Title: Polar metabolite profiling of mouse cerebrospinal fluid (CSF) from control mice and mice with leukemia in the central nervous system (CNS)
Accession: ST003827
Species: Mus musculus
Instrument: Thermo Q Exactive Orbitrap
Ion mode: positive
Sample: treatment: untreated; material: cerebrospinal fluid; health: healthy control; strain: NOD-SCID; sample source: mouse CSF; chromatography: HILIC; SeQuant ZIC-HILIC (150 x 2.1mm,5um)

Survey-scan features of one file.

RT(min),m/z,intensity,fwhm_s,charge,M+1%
1.98,426.269,7.7e6,10,1,24
1.98,544.332,4.0e6,11,1,29
1.98,652.409,3.5e6,14,1,43
1.98,670.399,3.1e6,14,-,-
1.98,588.358,2.9e6,13,-,-
2.01,608.384,7.1e6,13,1,31
2.01,251.185,5.5e6,10,-,-
2.01,240.083,4.6e6,11,-,-
2.01,240.085,4.3e6,11,-,-
2.03,520.332,2.6e7,10,1,25
2.03,564.357,1.5e7,11,1,24
2.03,289.211,7.6e6,10,-,-
2.03,500.306,4.5e6,10,-,-
2.03,296.104,3.6e6,16,-,-
2.03,382.242,3.2e6,6,-,-
2.03,456.279,3.0e6,10,-,-
2.03,238.072,2.9e6,10,-,-
2.06,238.099,3.1e9,16,1,14
2.06,476.305,4.3e7,10,1,24
2.06,220.088,1.6e7,16,-,-
2.06,235.089,9.5e6,17,1,22
2.06,222.085,5.8e6,16,-,-
2.06,274.200,4.4e6,10,-,-
2.06,241.093,3.9e6,16,-,-
2.06,630.300,3.1e6,8,1,42
2.06,326.114,2.9e6,14,-,-
2.09,432.279,5.8e7,10,1,19
2.09,343.294,2.7e7,13,1,23
2.09,238.089,1.5e7,19,-,-
2.09,239.097,1.1e7,19,-,-
2.09,152.026,3.0e6,16,-,-
2.11,388.253,7.1e7,10,1,16
2.11,238.082,9.2e6,14,-,-
2.11,238.118,5.5e6,14,-,-
2.11,238.198,5.5e6,16,-,-
2.11,249.115,5.0e6,16,1,27
2.11,226.179,3.1e6,8,-,-
2.11,240.231,3.1e6,14,-,-
2.14,207.057,1.8e8,18,1,13
2.14,125.015,9.9e7,19,1,7
2.14,228.159,8.4e7,10,1,11
2.14,344.227,7.4e7,8,1,15
2.14,179.062,4.8e7,19,-,-
2.14,327.200,1.3e7,8,-,-
2.14,210.057,6.7e6,18,-,-
2.14,372.258,4.8e6,8,-,-
2.14,224.092,4.7e6,18,-,-
2.14,189.046,4.5e6,21,-,-
2.14,371.226,4.3e6,8,-,-
2.14,225.081,3.2e6,14,-,-
2.14,165.046,3.0e6,22,-,-
2.14,170.117,2.9e6,14,-,-
2.17,300.201,4.2e7,6,1,11
2.17,350.116,3.0e7,11,1,19
2.17,283.174,2.9e7,6,-,-
2.17,315.263,2.6e7,8,1,18
2.17,166.041,1.6e7,21,-,-
2.17,328.232,7.0e6,6,-,-
2.17,163.031,6.3e6,24,-,-
2.17,168.039,5.2e6,22,1,11
2.17,267.115,4.6e6,10,-,-
2.17,253.100,4.5e6,6,-,-
2.17,212.200,4.3e6,6,-,-
2.17,500.226,3.5e6,10,-,-
2.17,236.083,3.2e6,29,-,-
2.17,502.241,2.9e6,6,-,-
2.19,287.232,4.6e7,11,1,17
2.19,239.148,3.6e7,11,-,-
2.19,184.169,1.0e7,11,1,16
2.19,284.206,5.5e6,11,-,-
2.19,396.131,4.4e6,21,-,-
2.19,165.010,3.2e6,19,-,-
2.19,115.054,2.9e6,32,-,-
2.22,224.083,8.4e8,18,1,13
2.22,209.054,5.3e7,19,-,-
2.22,181.059,1.4e7,19,1,14
2.22,180.065,5.9e6,19,-,-
2.25,254.093,1.6e8,19,1,13
2.25,192.159,1.2e7,16,1,11
2.25,206.073,7.3e6,18,1,19
2.25,224.071,5.2e6,19,-,-
2.25,224.074,4.6e6,10,-,-
2.25,240.068,3.7e6,34,-,-
2.27,222.067,7.6e6,30,-,-
2.27,251.084,5.3e6,16,-,-
2.30,224.065,3.9e6,27,1,18
2.33,235.099,2.3e7,18,1,17
2.35,265.109,3.4e7,18,1,13
2.35,242.093,5.0e6,22,-,-
2.38,221.110,6.6e8,21,1,12
2.38,295.120,6.9e7,21,1,15
2.38,237.105,5.7e7,26,-,-
2.38,195.122,3.2e7,21,1,10
2.38,137.071,1.8e7,16,1,7
2.38,121.076,1.4e7,6,-,-
2.38,177.046,9.9e6,19,1,14
2.38,222.109,4.2e6,21,-,-
2.38,219.095,4.1e6,24,1,15
2.38,240.180,3.1e6,19,-,-
2.41,209.072,9.2e6,19,-,-
